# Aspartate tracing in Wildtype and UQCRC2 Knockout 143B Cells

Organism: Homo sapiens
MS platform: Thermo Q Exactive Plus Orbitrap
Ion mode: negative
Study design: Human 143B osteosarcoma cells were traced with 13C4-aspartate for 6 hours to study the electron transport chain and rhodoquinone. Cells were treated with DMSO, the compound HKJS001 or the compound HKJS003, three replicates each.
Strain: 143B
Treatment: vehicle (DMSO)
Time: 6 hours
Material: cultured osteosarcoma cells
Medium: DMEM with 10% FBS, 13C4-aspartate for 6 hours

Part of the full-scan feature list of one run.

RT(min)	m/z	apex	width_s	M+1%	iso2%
10.20	297.153	2.1e5	28	20	-
10.21	311.168	4.5e5	45	20	-
10.23	174.946	4.1e5	63	-	-
10.25	184.001	1.1e6	16	4	-
10.25	254.913	7.9e5	22	-	-
10.25	94.036	2.7e5	23	-	-
10.26	567.053	4.1e5	15	-	-
10.26	402.995	3.0e5	17	-	-
10.28	106.040	6.6e5	10	-	-
10.30	196.894	1.0e6	61	-	-
10.30	568.057	7.0e5	15	14	4
10.30	178.883	4.8e5	60	-	-
10.30	170.996	2.3e5	125	-	-
10.31	565.047	6.8e6	16	18	-
10.33	76.969	3.7e5	6	-	-
10.37	130.086	5.1e5	111	-	-
10.37	189.051	4.4e5	16	9	-
10.40	93.033	3.8e6	10	-	-
10.40	184.985	3.5e5	19	-	-
10.47	93.033	3.7e6	4	-	-
10.47	116.927	4.3e5	16	-	-
10.47	76.969	4.3e5	26	-	-
10.47	425.080	2.6e5	13	17	8
10.50	143.070	3.4e5	73	-	-
10.52	78.958	2.3e6	12	-	-
10.52	259.022	3.4e5	15	7	-
10.54	175.035	3.6e5	16	9	-
10.55	303.083	1.7e6	13	12	2
10.55	285.072	1.1e6	13	12	2
10.57	116.927	5.7e5	6	-	-
10.57	132.029	4.5e5	16	6	-
10.57	401.060	3.8e5	13	13	4
10.57	101.059	3.1e5	31	-	-
10.57	129.054	3.0e5	52	-	-
10.59	115.039	2.2e5	35	-	-
10.62	275.088	3.7e5	12	12	2
10.67	116.927	7.4e5	6	-	-
10.67	241.011	3.0e5	13	-	-
10.81	133.013	7.5e5	17	-	-
10.81	166.053	6.0e5	10	-	-
